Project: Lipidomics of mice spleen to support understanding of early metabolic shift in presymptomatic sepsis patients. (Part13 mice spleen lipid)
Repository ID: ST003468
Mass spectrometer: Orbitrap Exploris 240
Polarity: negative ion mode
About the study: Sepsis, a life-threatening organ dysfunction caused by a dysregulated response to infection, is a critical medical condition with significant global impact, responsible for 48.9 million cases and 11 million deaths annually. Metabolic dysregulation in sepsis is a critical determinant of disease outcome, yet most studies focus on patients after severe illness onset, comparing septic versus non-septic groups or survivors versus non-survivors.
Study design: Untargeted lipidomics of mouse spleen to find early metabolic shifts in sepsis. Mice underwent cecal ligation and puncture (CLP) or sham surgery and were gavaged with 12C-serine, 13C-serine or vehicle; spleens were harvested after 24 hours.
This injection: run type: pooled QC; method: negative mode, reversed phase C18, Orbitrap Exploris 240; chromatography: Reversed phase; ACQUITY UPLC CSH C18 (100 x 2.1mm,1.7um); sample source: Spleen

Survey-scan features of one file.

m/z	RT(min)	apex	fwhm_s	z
636.060	2.05	3.6e5	6	-
678.063	2.05	3.5e5	10	-
730.039	2.06	6.1e5	10	-
448.064	2.06	5.1e5	6	-
658.004	2.06	4.3e5	12	1
703.084	2.06	4.0e5	8	-
874.400	2.06	3.2e5	3	-
626.105	2.06	3.0e5	8	-
727.104	2.07	1.1e6	4	1
720.010	2.07	8.6e5	11	1
649.089	2.07	6.5e5	5	1
712.029	2.07	6.0e5	7	1
889.370	2.07	5.5e5	3	-
451.022	2.07	5.1e5	4	1
684.080	2.08	7.3e5	5	-
675.024	2.08	5.6e5	11	-
668.033	2.08	5.4e5	11	1
1202.163	2.08	4.7e5	5	1
433.012	2.08	4.6e5	4	1
701.999	2.09	1.3e6	5	1
683.078	2.09	7.9e5	5	-
685.076	2.09	5.5e5	5	1
637.052	2.11	7.2e5	4	1
577.084	2.12	1.5e6	4	1
585.981	2.12	4.4e5	3	-
587.978	2.12	4.4e5	3	-
1050.169	2.12	3.8e5	4	1
256.955	2.12	3.7e5	5	-
596.009	2.13	1.0e6	3	1
606.038	2.13	5.9e5	3	1
210.950	2.13	4.8e5	5	-
711.074	2.13	3.2e5	4	1
490.111	2.14	2.1e6	2	1
494.105	2.14	6.6e5	2	-
497.092	2.14	5.5e5	4	1
785.093	2.14	4.0e5	2	-
455.138	2.15	1.0e6	3	-
221.025	2.15	3.0e5	8	-
417.244	2.17	7.5e5	6	-
505.051	2.17	6.3e5	5	1
225.008	2.17	4.9e5	6	-
643.084	2.17	3.3e5	3	1
495.221	2.17	3.1e5	6	-
389.076	2.17	3.0e5	6	-
657.046	2.17	3.0e5	3	1
731.065	2.18	6.3e5	5	1
311.169	2.19	1.6e6	5	1
325.184	2.19	1.4e6	5	1
421.226	2.19	9.6e5	5	1
357.013	2.19	8.2e5	6	1
339.200	2.19	7.5e5	5	-
474.192	2.19	7.3e5	6	1
297.153	2.19	6.6e5	5	-
445.084	2.19	6.3e5	5	1
752.510	2.19	6.0e5	4	1
604.150	2.19	5.2e5	6	-
873.398	2.19	4.6e5	6	1
265.148	2.19	4.6e5	5	-
672.137	2.19	4.4e5	5	-
735.520	2.19	4.2e5	3	-
288.936	2.19	3.8e5	23	-
683.504	2.19	3.8e5	4	-
277.184	2.19	3.6e5	5	-
583.116	2.19	3.5e5	6	-
291.200	2.19	3.5e5	4	-
235.926	2.19	3.2e5	12	-
429.266	2.19	3.1e5	5	-
373.045	2.20	2.3e6	6	1
431.032	2.21	1.1e6	10	1
440.888	2.21	3.7e5	11	-
206.973	2.22	3.1e6	10	-
304.914	2.22	1.4e6	114	-
464.163	2.22	1.3e6	6	1
449.043	2.22	7.8e5	4	1
303.233	2.22	5.7e5	5	-
803.397	2.22	4.6e5	5	-
542.179	2.22	3.9e5	6	-
452.139	2.22	3.7e5	4	-
477.141	2.22	3.3e5	3	-
375.024	2.22	3.1e5	6	-
581.049	2.22	3.1e5	8	-
203.087	2.23	1.1e6	5	-
859.345	2.23	7.6e5	3	-
1025.162	2.23	7.1e5	3	1
860.346	2.23	7.0e5	3	1
458.128	2.23	6.3e5	3	-
203.074	2.23	3.7e5	5	-
492.108	2.24	3.1e6	3	1
490.111	2.24	2.8e6	3	1
584.078	2.24	2.3e6	3	1
953.121	2.24	2.0e6	3	1
717.105	2.24	1.7e6	5	1
680.057	2.24	1.6e6	5	1
561.054	2.24	1.2e6	3	1
300.026	2.24	1.2e6	5	-
301.023	2.24	8.2e5	4	1
655.065	2.25	9.5e5	6	1
1194.189	2.25	7.7e5	3	1
1193.189	2.25	5.9e5	3	-
653.106	2.25	5.6e5	3	-
